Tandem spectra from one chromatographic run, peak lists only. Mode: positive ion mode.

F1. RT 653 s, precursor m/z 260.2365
strong (>30%): 134.0962 260.2368
medium (5-30%): 94.0651 97.1012 148.1118
weak (<5%): 83.0856 106.0651 111.1166

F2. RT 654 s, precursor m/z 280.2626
strong (>30%): 81.0699 95.0853 122.0598 150.0911 245.2257 263.2364 280.2622
medium (5-30%): 83.0855 97.1010 107.0853 109.1010 121.1010 123.1167 124.0754 133.1010 147.1165 161.1323 168.1017

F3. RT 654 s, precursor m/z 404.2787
strong (>30%): 81.0699 95.0853 109.1012 123.1166 207.2107 251.0462 404.2794
medium (5-30%): 93.0697 95.0489 97.1010 133.1011 137.1322 151.1111 151.1481 262.1796 267.2313 368.2589 386.2684

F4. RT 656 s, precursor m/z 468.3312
strong (>30%): 143.0701 433.2943
medium (5-30%): 81.0698 83.0491 89.0596 95.0853 97.0647 107.0855 109.1011 119.0854 121.1008 125.0597 133.0856 133.1006 135.1165 175.1480 273.2213 291.2314

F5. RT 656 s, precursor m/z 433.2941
strong (>30%): 83.0491 143.0701
medium (5-30%): 81.0700 93.0699 95.0854 97.0648 107.0851 109.1010 119.0854 121.1008 125.0597 133.1008 135.1164 147.1167 154.1223 159.1166 175.1479 433.2890

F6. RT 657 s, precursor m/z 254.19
strong (>30%): 254.1898
medium (5-30%): 105.0697 119.0853 123.1165 133.1010 161.1322 177.1507
weak (<5%): 81.0699 106.0650 120.0806 134.0961 162.1274 176.1432 198.1272 210.1279 212.1426 225.1509 226.1585

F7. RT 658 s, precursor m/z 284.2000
strong (>30%): 161.1322
medium (5-30%): 105.0697 107.0853 121.1010 122.0598 133.1010 135.1166 163.1478
weak (<5%): 93.0697 94.0650 106.0650

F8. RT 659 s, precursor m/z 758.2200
strong (>30%): 167.0551 299.0608 359.0278
medium (5-30%): 91.0573 149.0448 184.0730 221.0841 225.0424 239.0947 281.0502 285.0095 285.2417 344.9758 355.0707 415.0370 429.0871 503.1054
weak (<5%): 569.4535

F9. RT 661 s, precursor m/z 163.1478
strong (>30%): 93.0697 107.0853 121.1009 163.1478
medium (5-30%): 79.0542 91.0541 105.0697 135.1165
weak (<5%): 81.0698 95.0853 119.0853

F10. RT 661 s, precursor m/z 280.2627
strong (>30%): 81.0698 83.0856 95.0854 109.1009 245.2257 263.2366 280.2624
medium (5-30%): 93.0698 97.1012 100.0755 107.0852 121.1012 123.1167 133.1010 147.1168 149.1322 161.1324 168.1377

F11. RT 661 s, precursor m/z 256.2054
strong (>30%): 121.1010 163.1479 256.2054
medium (5-30%): 93.0698 107.0854
weak (<5%): 79.0543 91.0538 94.0651 120.0809 134.0959 135.1163 146.0964 158.0964

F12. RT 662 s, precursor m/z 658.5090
strong (>30%): 89.0596 133.0857
medium (5-30%): 85.1012 87.0440 117.0908 177.1119 227.2001 271.2625
weak (<5%): 83.0855 97.1010 111.1169 131.0698 221.1388 315.2880 447.3451 641.4827 658.5112
